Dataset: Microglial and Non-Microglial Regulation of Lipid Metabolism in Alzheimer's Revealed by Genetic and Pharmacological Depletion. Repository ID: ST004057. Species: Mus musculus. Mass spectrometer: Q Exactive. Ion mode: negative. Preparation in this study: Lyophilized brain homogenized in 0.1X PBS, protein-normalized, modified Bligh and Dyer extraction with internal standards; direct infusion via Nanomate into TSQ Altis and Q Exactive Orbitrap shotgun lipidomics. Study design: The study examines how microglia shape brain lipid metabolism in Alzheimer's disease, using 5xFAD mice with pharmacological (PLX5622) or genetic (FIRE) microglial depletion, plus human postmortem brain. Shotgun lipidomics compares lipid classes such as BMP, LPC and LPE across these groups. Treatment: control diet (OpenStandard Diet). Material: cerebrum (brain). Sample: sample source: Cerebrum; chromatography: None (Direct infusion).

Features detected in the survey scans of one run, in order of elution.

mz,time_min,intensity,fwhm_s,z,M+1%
756.933,2.12,2.0e4,6,-,-
843.431,2.12,2.0e4,5,-,-
812.539,2.12,1.4e4,3,-,-
724.985,2.12,1.4e4,4,-,-
600.943,2.12,1.3e4,6,-,-
893.426,2.12,1.3e4,9,2,60
967.921,2.12,1.3e4,6,-,-
704.958,2.12,1.2e4,6,-,-
809.429,2.12,1.0e4,15,-,-
959.922,2.12,1.0e4,3,-,-
560.588,2.12,9.4e3,6,-,-
820.560,2.12,9.0e3,5,-,-
892.485,2.12,9.0e3,5,-,-
796.985,2.12,8.5e3,9,-,-
575.268,2.12,8.4e3,5,-,-
771.528,2.12,8.3e3,3,-,-
785.437,2.12,8.3e3,4,-,-
681.354,2.12,8.2e3,5,-,-
796.444,2.12,8.1e3,9,-,-
857.929,2.12,8.1e3,9,-,-
774.961,2.12,8.0e3,7,-,-
735.441,2.12,7.9e3,6,-,-
613.277,2.12,7.9e3,4,-,-
598.495,2.12,7.7e3,3,-,-
807.937,2.12,7.6e3,4,-,-
678.906,2.14,7.4e3,3,-,-
735.977,2.14,7.1e3,3,-,-
606.961,2.14,6.9e3,2,-,-
842.587,2.14,4.7e3,6,-,-
807.533,2.19,4.0e3,5,-,-
601.513,2.19,3.4e3,5,-,-
760.484,2.22,7.0e3,6,-,-
689.386,2.23,8.6e3,9,-,-
680.361,2.23,6.9e3,3,-,-
772.947,2.23,6.1e3,4,-,-
839.504,2.23,5.7e3,5,-,-
768.543,2.23,5.1e3,5,-,-
638.293,2.24,8.4e3,8,-,-
777.561,2.24,7.4e3,4,-,-
736.390,2.25,8.6e3,11,-,-
861.545,2.25,6.0e3,5,-,-
633.323,2.26,1.2e4,8,-,-
595.231,2.26,9.5e3,8,-,-
831.534,2.26,8.4e3,6,-,-
828.933,2.26,7.2e3,5,-,-
774.961,2.26,6.0e3,5,-,-
771.952,2.26,5.4e3,4,-,-
748.521,2.27,2.2e4,6,-,-
844.639,2.27,1.8e4,5,-,-
790.550,2.27,1.8e4,5,-,-
806.544,2.27,1.4e4,3,-,-
613.299,2.27,1.3e4,4,-,-
834.559,2.27,1.2e4,7,-,-
841.499,2.27,1.2e4,5,-,-
892.485,2.27,1.2e4,6,-,-
957.785,2.27,1.2e4,11,-,-
841.531,2.27,1.1e4,8,-,-
812.577,2.27,1.1e4,3,-,-
661.544,2.27,1.0e4,5,-,-
673.392,2.27,1.0e4,5,-,-
578.649,2.27,9.9e3,4,-,-
625.952,2.27,9.9e3,6,-,-
560.588,2.27,9.8e3,10,-,-
860.635,2.27,9.8e3,4,-,-
818.528,2.27,9.6e3,7,-,-
678.462,2.27,9.4e3,6,-,-
888.478,2.27,9.2e3,5,-,-
845.563,2.27,9.0e3,4,-,-
586.494,2.27,8.7e3,5,-,-
863.608,2.27,8.7e3,4,-,-
659.448,2.27,8.6e3,7,-,-
864.566,2.27,8.6e3,8,-,-
582.281,2.27,8.5e3,7,-,-
720.469,2.27,8.5e3,9,-,-
568.953,2.27,8.3e3,3,-,-
993.924,2.27,7.9e3,8,-,-
649.277,2.27,1.2e4,5,-,-
688.390,2.27,1.0e4,7,-,-
854.495,2.27,9.0e3,6,1,84
667.321,2.27,7.7e3,4,-,-
692.956,2.28,1.1e4,5,-,-
712.368,2.28,1.1e4,6,-,-
672.952,2.28,1.1e4,6,-,-
772.483,2.28,1.1e4,7,-,-
733.289,2.28,1.0e4,5,-,-
630.265,2.28,1.0e4,5,-,-
576.969,2.28,8.8e3,4,-,-
888.847,2.28,7.6e3,7,-,-
794.566,2.31,8.7e3,2,-,-
611.093,2.31,6.4e3,3,-,-
706.936,2.33,9.0e3,4,-,-
613.278,2.33,8.6e3,8,-,-
943.800,2.33,8.2e3,9,-,-
599.954,2.33,7.0e3,3,-,-
654.962,2.33,7.0e3,6,-,-
702.962,2.34,7.8e3,5,-,-
796.444,2.34,6.7e3,8,-,-
926.424,2.35,9.3e4,2,2,153
883.923,2.35,9.3e4,2,-,-
841.924,2.35,9.2e4,2,-,-
